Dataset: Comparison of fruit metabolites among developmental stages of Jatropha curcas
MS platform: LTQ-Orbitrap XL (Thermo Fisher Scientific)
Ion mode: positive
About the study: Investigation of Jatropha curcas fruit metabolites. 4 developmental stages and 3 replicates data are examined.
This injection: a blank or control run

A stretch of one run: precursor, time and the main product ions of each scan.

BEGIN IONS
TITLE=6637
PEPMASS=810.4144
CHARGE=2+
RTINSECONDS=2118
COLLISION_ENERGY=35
666.0436 190
666.8959 61
680.0826 899
681.1104 169
722.5978 206
736.3498 999
737.1169 890
788.0577 215
794.0959 62
801.7289 199
802.4218 61
994.3597 75
1065.3152 111
1066.4290 83
1164.4197 316
1165.5330 190
1221.5664 121
1222.5526 76
END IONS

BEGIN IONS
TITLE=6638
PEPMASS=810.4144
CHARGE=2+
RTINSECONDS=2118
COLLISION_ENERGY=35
666.0449 127
680.0640 491
681.0709 105
722.6201 117
736.6175 999
737.6188 180
788.1108 166
793.2284 53
801.4002 57
802.0306 289
994.3351 45
1065.4053 78
1066.5341 51
1164.5068 182
1165.4358 112
1166.4569 52
1221.5974 69
1222.5323 49
END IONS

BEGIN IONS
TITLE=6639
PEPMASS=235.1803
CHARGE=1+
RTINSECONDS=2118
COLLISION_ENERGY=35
86.0638 999
87.0854 55
166.1008 114
END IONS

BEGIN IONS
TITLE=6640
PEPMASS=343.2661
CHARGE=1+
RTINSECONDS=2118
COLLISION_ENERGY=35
268.3303 28
307.3578 38
325.1481 999
END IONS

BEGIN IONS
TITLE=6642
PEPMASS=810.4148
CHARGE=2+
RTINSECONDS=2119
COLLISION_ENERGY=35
665.8151 91
666.4996 102
679.7560 308
680.5208 299
722.6111 172
736.5483 999
737.5403 213
787.9744 123
793.2494 74
794.0889 38
801.7653 161
994.5333 54
1065.5083 95
1066.4385 45
1164.4485 190
1165.4607 133
1221.5311 92
1222.5105 79
END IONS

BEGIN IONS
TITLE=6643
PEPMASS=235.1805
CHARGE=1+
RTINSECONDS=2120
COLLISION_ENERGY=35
86.0645 999
87.1057 66
166.1181 148
END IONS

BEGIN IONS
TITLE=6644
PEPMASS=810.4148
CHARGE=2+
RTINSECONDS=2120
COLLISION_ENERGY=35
665.8923 133
666.5458 106
680.2230 824
681.5378 79
722.3172 79
723.0009 91
736.3448 999
737.0927 776
737.9835 75
787.8251 113
788.4775 147
801.9584 539
994.4184 76
1065.4062 97
1164.3739 283
1165.4700 230
1221.5084 130
1222.5692 77
END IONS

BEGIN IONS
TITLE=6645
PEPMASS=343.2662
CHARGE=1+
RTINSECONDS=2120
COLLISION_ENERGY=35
307.3666 40
325.2957 999
END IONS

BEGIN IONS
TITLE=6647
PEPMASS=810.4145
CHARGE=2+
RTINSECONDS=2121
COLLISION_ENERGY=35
666.1955 119
679.8446 354
680.6430 300
722.5494 127
727.6865 39
736.5479 999
737.5331 219
787.7679 106
788.5555 89
793.5683 71
801.8716 160
994.4280 52
1065.4655 75
1066.4663 46
1164.4473 198
1165.5820 104
1221.5551 88
1222.5554 46
END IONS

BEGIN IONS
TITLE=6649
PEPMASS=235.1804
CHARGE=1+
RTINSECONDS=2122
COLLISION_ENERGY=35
86.0851 999
166.0611 123
END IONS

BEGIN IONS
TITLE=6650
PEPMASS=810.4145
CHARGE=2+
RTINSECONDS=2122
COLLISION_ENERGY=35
665.8591 137
666.7241 126
679.8189 430
680.5162 527
722.6506 214
736.3737 999
737.0504 942
738.0184 100
788.0728 251
793.4372 98
801.9441 486
1065.4202 135
1066.5154 77
1164.4780 308
1165.5342 192
1166.4531 83
1221.4907 115
1222.4912 90
END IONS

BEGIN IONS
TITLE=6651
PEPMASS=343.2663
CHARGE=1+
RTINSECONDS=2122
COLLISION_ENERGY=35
307.1578 48
325.1750 999
END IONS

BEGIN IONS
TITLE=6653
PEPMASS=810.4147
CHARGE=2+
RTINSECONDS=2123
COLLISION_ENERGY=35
666.0308 208
680.0535 900
681.0103 186
722.3128 128
723.1667 123
736.3364 943
737.1246 999
787.8845 198
788.6639 149
793.2332 111
794.0184 106
801.7769 209
994.4308 72
1065.4551 147
1164.5068 346
1165.5548 183
1221.5005 118
1222.5347 115
END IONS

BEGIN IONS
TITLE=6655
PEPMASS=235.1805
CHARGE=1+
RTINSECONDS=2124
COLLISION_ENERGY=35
86.0541 999
87.1195 57
166.1049 128
END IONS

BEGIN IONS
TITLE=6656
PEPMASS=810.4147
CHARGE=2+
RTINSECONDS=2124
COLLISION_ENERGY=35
666.0995 126
679.8655 269
680.4893 294
722.6473 115
736.6188 999
737.6524 221
788.1058 131
788.9142 52
793.5840 66
801.7926 293
802.6146 63
994.4500 46
1065.4584 70
1066.5339 54
1164.5037 191
1165.5571 112
1221.5228 77
1222.4839 45
END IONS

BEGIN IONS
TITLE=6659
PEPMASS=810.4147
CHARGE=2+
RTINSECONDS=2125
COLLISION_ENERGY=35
666.1340 206
680.2054 894
681.4838 60
722.6447 167
736.3796 999
737.0674 852
787.8623 154
788.5863 159
792.8193 71
801.7451 190
994.3895 60
1065.4520 117
1066.5234 62
1164.4403 281
1165.5381 177
1166.4795 65
1221.4401 132
1222.5250 73
END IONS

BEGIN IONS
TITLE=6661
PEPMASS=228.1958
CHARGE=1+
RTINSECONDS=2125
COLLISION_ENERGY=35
95.0728 54
119.0558 36
127.1534 21
129.0771 29
133.1159 38
147.0861 37
151.1200 54
154.9916 24
175.1400 764
176.1705 66
191.1973 29
193.1554 999
207.2112 31
209.1439 118
211.1393 636
212.1668 65
END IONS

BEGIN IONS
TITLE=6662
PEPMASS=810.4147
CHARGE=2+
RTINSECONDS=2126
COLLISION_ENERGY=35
666.1887 256
679.8121 415
680.6199 599
722.6512 201
736.3703 996
737.1586 999
787.8519 147
788.5833 157
793.3818 74
801.8217 493
802.5499 134
994.3965 79
1065.4504 160
1066.5208 74
1164.5803 313
1165.4971 215
1221.5725 126
1222.5405 92
END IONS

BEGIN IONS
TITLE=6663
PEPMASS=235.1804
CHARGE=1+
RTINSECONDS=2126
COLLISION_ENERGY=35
86.0478 785
151.0948 102
166.0961 999
221.1654 26
END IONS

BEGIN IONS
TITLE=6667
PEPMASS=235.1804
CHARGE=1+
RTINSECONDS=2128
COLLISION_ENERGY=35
86.0510 999
87.0262 62
166.0742 121
END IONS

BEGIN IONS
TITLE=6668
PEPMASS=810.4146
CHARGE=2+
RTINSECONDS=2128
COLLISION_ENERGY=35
666.1247 135
680.1727 489
681.0074 150
722.4260 54
723.1613 122
736.7282 999
737.5287 223
788.3184 152
802.0939 574
803.0060 69
994.4492 45
1065.4258 74
1066.4250 84
1164.4487 161
1165.4971 165
1166.4377 60
1221.4187 58
1222.4688 86
END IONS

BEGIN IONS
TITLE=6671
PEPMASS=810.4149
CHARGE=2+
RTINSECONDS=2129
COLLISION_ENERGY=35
665.8151 55
666.4349 86
679.7986 249
680.5746 365
722.5766 126
736.5850 999
737.6139 180
788.0754 165
794.0196 38
801.8609 144
994.4370 39
1065.3652 90
1066.4796 50
1164.4683 221
1165.5377 124
1166.6162 47
1221.5039 71
1222.5287 56
END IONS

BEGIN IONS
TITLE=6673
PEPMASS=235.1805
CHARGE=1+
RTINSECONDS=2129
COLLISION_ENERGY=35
86.0908 999
87.0928 58
166.0554 116
END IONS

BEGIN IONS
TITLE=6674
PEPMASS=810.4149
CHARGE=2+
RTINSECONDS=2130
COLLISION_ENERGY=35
666.0691 125
679.8614 278
680.5300 334
722.6755 130
736.6866 999
737.5024 149
788.5026 127
793.5338 48
801.8375 350
802.5060 250
994.4129 41
1065.4463 83
1066.4702 49
1164.4778 176
1165.4608 130
1166.4556 40
1221.5326 73
1222.5648 64
END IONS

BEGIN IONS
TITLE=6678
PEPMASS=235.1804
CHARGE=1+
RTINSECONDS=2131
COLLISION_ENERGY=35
86.0337 999
87.0743 61
166.0430 141
END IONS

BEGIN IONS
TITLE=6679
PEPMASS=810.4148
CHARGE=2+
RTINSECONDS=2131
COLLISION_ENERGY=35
665.8432 54
666.5314 124
679.8216 255
680.5190 398
722.7864 132
736.7100 999
737.5053 213
788.2038 157
788.9290 53
801.8156 290
802.4822 353
1065.4865 77
1066.4648 67
1164.5007 174
1165.5049 181
1166.4890 58
1221.4785 68
1222.5074 84
END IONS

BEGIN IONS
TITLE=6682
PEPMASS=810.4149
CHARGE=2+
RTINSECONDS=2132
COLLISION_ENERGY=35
665.8544 69
666.5612 72
680.0522 503
680.9941 137
722.3877 90
723.1306 80
736.5880 999
737.5176 209
787.8113 84
788.5479 103
793.1691 49
801.7845 133
1065.4609 72
1066.4510 48
1164.4646 190
1165.4648 115
1166.5101 45
1221.5674 81
END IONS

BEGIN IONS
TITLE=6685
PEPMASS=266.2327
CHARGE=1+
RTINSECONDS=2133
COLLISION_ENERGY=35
135.1787 20
201.9435 39
237.9644 67
249.1651 999
END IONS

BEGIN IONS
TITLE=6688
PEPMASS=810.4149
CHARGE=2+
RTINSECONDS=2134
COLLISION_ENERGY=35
666.0744 109
666.9610 36
679.7770 267
680.5484 286
722.3654 79
723.1920 89
736.5864 999
737.5895 146
788.0963 142
794.1216 38
801.7639 136
994.3879 38
1065.3995 82
1066.4324 51
1164.4189 163
1165.5338 106
1221.5029 77
1222.5544 56
END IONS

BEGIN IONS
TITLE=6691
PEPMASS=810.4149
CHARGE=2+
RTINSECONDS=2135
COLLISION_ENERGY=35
666.1579 116
666.9431 37
680.1420 529
681.0234 83
722.6708 116
736.1813 81
736.8325 999
788.2979 144
793.7181 47
802.0770 540
803.0780 47
1065.4465 82
1066.4840 63
1164.4950 161
1165.5530 142
1166.4470 36
1221.4998 66
1222.4961 67
END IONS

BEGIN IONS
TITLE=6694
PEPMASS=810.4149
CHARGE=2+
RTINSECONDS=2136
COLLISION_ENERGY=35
666.0676 150
679.8530 247
680.4984 316
722.6542 107
727.7758 47
736.5661 999
737.5209 225
787.8713 95
788.5477 120
793.2015 60
801.7032 121
994.4079 46
1065.4667 90
1066.4153 44
1164.4735 207
1165.4485 94
1221.4634 89
1222.4767 60
END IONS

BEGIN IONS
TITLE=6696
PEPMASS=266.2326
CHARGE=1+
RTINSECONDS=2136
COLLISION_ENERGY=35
247.2253 83
248.9858 999
END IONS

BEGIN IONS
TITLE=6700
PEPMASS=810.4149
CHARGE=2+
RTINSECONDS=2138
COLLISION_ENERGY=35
665.8489 136
666.5688 129
679.7675 442
680.5970 521
722.6334 185
728.1270 63
736.3365 999
736.9495 611
737.5965 283
788.0562 203
794.1141 70
801.7286 182
1065.4237 124
1066.5150 70
1164.4867 276
1165.4908 181
1221.4912 125
1222.5933 109
END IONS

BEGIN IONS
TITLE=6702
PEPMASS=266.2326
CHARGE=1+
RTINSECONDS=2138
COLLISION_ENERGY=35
247.2595 54
248.9962 999
END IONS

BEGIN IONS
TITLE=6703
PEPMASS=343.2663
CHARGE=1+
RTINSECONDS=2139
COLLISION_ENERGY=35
307.2122 41
325.2171 999
END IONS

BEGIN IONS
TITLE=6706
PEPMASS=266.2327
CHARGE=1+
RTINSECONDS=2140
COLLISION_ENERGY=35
247.1584 57
249.0052 999
END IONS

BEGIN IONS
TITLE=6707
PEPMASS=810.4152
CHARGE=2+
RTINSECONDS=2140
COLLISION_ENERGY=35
665.9039 74
666.5041 64
680.0803 504
681.2316 84
722.6672 117
727.8750 42
736.6281 999
737.5812 179
788.0665 166
793.5242 63
801.8027 147
994.5181 44
1065.4312 94
1066.4524 45
1164.4430 193
1165.5090 132
1221.5557 80
1222.5558 65
END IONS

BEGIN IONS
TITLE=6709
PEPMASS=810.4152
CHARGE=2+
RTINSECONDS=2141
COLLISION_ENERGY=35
666.1816 148
680.1885 530
681.0147 90
722.3591 47
723.0981 117
736.7187 999
737.4872 184
788.5480 149
794.0044 42
801.7707 257
802.4832 271
1065.4666 63
1066.4672 60
1164.4712 165
1165.4995 173
1166.4917 55
1221.5302 63
1222.5813 81
END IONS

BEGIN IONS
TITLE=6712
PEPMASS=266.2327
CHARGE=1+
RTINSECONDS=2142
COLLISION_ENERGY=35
247.2860 32
249.0330 999
END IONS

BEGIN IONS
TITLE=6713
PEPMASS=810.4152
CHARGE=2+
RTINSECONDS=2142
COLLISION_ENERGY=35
666.2620 222
679.9007 518
680.6153 577
722.3812 123
723.1039 137
727.6836 83
736.3433 999
737.1291 963
787.7946 130
788.5735 190
793.4457 93
801.7780 227
994.3488 71
1065.4165 143
1164.5022 315
1165.5452 206
1221.5143 131
1222.5110 101
END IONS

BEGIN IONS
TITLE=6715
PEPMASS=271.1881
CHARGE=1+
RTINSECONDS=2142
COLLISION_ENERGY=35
95.1331 55
97.1134 36
121.0737 26
122.9245 29
143.1217 62
147.0471 35
155.0364 33
169.0251 27
171.1609 24
193.1382 57
211.0528 21
225.1974 32
229.2413 56
235.1327 72
239.1845 28
250.7844 32
253.1419 999
END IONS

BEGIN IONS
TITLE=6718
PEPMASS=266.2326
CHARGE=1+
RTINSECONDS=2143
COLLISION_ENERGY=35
247.1568 24
249.0303 999
END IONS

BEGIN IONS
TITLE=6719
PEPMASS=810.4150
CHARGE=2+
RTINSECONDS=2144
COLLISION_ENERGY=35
665.9136 144
666.5900 90
679.8550 524
680.5662 472
722.3541 117
723.0814 120
736.3546 963
737.1398 999
788.0388 246
793.2068 88
801.7883 219
1065.4781 130
1066.4840 69
1164.4706 310
1165.4918 185
1166.5194 66
1221.5129 124
1222.5354 86
END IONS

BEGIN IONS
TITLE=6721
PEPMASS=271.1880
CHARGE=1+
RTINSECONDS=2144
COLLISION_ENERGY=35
95.1306 36
111.0730 21
118.8820 29
128.9535 44
133.0979 31
143.1739 61
155.0243 36
157.0022 70
168.9972 37
171.0490 43
197.1471 22
225.2129 37
229.1276 43
235.2613 49
239.1398 40
253.0836 999
261.9245 34
END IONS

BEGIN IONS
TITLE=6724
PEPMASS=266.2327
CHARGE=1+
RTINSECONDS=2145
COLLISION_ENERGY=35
247.2467 27
249.0078 999
END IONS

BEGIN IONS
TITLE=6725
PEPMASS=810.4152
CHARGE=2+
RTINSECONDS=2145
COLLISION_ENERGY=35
666.1782 218
679.8351 486
680.5378 551
722.6381 212
736.4061 999
737.0661 946
738.0126 86
787.9075 141
788.6411 149
801.7878 234
994.4503 70
1065.4111 107
1066.4047 77
1164.4696 357
1165.5027 183
1166.4634 70
1221.4790 116
1222.4896 72
END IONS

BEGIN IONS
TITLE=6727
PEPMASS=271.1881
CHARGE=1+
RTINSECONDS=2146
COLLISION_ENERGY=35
129.1174 51
140.8850 30
143.0823 61
147.1021 71
155.0512 32
157.1591 66
169.0560 27
171.0400 26
175.1580 25
187.0848 29
195.2010 30
211.2110 29
225.1937 52
227.1767 50
239.2016 24
253.1239 999
254.0072 26
262.1157 33
END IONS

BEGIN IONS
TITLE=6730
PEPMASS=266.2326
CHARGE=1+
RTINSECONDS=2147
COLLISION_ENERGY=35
249.0243 999
END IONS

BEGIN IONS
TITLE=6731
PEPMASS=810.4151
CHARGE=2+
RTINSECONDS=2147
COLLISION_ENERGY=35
665.8347 66
666.4896 86
679.8231 255
680.6120 292
722.3318 65
723.1475 81
736.6188 999
737.5591 183
788.0561 133
793.3657 46
801.7359 116
994.3724 44
1065.4612 75
1066.4316 48
1164.4155 180
1165.5388 122
1221.5664 72
1222.5045 48
END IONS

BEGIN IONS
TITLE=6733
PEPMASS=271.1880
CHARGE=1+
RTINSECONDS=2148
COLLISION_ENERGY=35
95.0919 63
97.0691 41
109.1391 41
111.1178 57
129.1161 88
143.1320 73
155.0576 36
157.1717 84
169.0242 34
171.1301 63
175.1292 36
193.1412 44
197.1145 52
225.1217 37
229.2840 58
235.2960 33
239.1879 67
253.1668 999
END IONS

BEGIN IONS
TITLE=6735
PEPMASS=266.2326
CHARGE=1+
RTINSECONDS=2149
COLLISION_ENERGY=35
247.2359 25
248.9907 999
END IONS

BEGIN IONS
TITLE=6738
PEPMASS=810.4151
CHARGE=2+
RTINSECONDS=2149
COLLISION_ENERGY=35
665.8138 132
666.6158 144
679.7819 529
680.5911 554
722.3804 139
723.1571 145
736.3964 999
737.0674 889
738.0557 88
788.0639 227
793.1322 110
802.0422 188
1065.4719 119
1164.4576 339
1165.4716 161
1166.5228 71
1221.5154 118
1222.5975 81
END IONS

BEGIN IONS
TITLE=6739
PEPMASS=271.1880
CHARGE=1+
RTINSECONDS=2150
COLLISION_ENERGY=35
97.1253 54
129.0653 24
143.0798 95
147.0508 31
155.0996 47
157.0748 50
158.8142 24
171.1878 55
193.1163 53
201.2136 26
225.1361 46
229.0869 55
239.0366 66
251.9336 22
253.1737 999
END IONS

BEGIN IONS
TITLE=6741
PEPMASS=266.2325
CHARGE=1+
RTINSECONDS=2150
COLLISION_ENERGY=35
247.2059 35
248.9995 999
END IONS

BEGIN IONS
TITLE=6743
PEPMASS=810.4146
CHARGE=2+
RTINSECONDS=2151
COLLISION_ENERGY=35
666.1476 229
667.0452 67
679.8039 490
680.5006 545
722.4221 107
723.0726 139
736.3561 999
737.0656 917
738.0377 69
788.1432 257
793.1418 100
801.7198 205
1065.4263 127
1066.4933 80
1164.5237 305
1165.4697 212
1221.5021 130
1222.5227 77
END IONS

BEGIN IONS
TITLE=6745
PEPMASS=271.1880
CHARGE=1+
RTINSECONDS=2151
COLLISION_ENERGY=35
97.0514 32
109.1107 21
129.1026 51
143.1837 36
147.0265 32
157.1252 71
171.0494 59
197.0244 36
211.1989 61
215.1854 28
225.0513 30
235.2202 42
239.2161 31
253.1232 999
254.0288 22
END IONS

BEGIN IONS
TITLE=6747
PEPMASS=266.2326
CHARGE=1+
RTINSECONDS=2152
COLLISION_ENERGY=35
247.1687 44
248.9924 999
END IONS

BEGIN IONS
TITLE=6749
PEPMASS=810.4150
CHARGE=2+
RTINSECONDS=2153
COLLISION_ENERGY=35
666.0406 197
680.0292 826
681.0015 178
722.6733 211
736.3841 999
737.0566 952
737.9881 94
787.8786 154
788.5386 118
793.9909 72
801.3931 87
802.0064 182
1065.4517 127
1066.4854 73
1164.4716 285
1165.4741 195
1221.5488 114
1222.5681 82
END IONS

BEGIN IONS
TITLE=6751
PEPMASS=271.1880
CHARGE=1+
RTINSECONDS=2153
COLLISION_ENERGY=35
95.0392 37
109.0500 22
123.1635 32
129.0645 52
143.0515 80
147.0763 33
155.1455 36
157.1528 66
171.1198 28
193.2082 68
211.1612 72
225.1101 44
229.0149 23
235.1870 74
239.2310 35
253.0938 999
262.2907 24
271.1911 33
END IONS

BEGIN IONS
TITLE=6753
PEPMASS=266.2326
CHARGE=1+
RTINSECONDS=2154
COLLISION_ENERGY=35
247.1442 69
249.1532 999
END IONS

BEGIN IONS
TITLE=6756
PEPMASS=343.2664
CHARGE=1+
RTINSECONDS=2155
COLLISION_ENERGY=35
307.3918 35
325.1418 999
END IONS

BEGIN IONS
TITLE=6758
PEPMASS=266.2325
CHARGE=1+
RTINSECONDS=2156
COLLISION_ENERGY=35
247.1611 56
248.9607 999
END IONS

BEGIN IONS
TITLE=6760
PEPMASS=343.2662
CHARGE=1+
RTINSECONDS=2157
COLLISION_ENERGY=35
307.2748 47
325.2761 999
326.2609 26
END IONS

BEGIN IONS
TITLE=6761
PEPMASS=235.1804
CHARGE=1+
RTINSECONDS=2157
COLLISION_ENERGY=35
86.0906 875
87.0808 360
151.1259 130
166.0714 999
221.1823 33
END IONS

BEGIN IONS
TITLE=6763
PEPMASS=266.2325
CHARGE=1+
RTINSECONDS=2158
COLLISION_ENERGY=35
247.1960 38
249.0469 999
END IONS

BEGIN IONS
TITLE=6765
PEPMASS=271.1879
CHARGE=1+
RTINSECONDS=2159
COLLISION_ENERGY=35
110.9835 34
123.1499 32
128.9183 66
141.1383 30
143.0911 55
155.1093 32
157.1187 65
193.0631 65
197.0604 36
211.2533 55
216.2258 37
225.1389 45
229.0912 53
239.2385 37
240.8594 30
252.1157 245
253.1882 999
254.2557 90
END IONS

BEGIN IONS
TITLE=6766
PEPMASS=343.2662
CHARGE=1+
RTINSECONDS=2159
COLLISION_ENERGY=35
307.1773 38
325.1661 999
END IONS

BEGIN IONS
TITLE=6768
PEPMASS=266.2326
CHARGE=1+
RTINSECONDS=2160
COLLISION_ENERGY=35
247.2456 22
249.0476 999
END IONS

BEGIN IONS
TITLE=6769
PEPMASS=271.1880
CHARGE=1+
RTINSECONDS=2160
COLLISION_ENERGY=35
97.0953 33
109.0671 45
129.0655 79
143.1725 33
155.0831 41
157.1396 89
171.1006 65
192.9391 39
197.1022 36
206.9973 26
211.0628 59
215.2543 41
225.2372 46
229.1338 66
251.0896 56
252.2873 327
253.1589 999
254.2107 125
END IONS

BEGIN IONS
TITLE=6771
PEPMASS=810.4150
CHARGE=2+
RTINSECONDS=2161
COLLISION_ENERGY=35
665.8030 65
666.5193 84
679.7769 253
680.5433 274
722.3500 73
723.0219 63
736.5951 999
737.5654 170
787.8231 93
788.4252 55
789.0372 50
793.1784 62
801.7747 120
1065.4589 74
1164.5266 180
1165.4773 120
1221.5667 77
1222.5293 48
END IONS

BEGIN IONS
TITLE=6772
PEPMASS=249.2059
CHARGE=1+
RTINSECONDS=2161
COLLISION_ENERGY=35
114.9812 158
116.0045 148
117.1180 67
118.1071 61
166.1861 23
173.0723 412
174.0368 999
174.8738 29
176.2267 35
204.0944 24
214.1927 21
232.2298 109
END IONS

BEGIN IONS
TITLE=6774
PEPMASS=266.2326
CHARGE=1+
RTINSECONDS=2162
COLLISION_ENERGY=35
247.2186 20
248.9866 999
END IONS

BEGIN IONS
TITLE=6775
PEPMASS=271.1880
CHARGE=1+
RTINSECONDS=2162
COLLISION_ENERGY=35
111.1249 42
129.1231 77
147.1087 68
157.0199 89
171.0804 115
183.0687 36
187.1346 45
193.2361 92
197.1201 48
211.1496 34
225.2667 106
234.2490 34
235.1081 40
239.0685 49
250.2303 35
253.1051 999
254.2177 176
262.2823 39
END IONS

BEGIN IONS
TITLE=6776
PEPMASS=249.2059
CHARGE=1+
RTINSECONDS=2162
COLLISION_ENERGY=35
101.0753 35
114.9739 276
115.9808 23
117.0178 103
173.0039 999
174.0699 117
175.0339 42
230.9046 45
END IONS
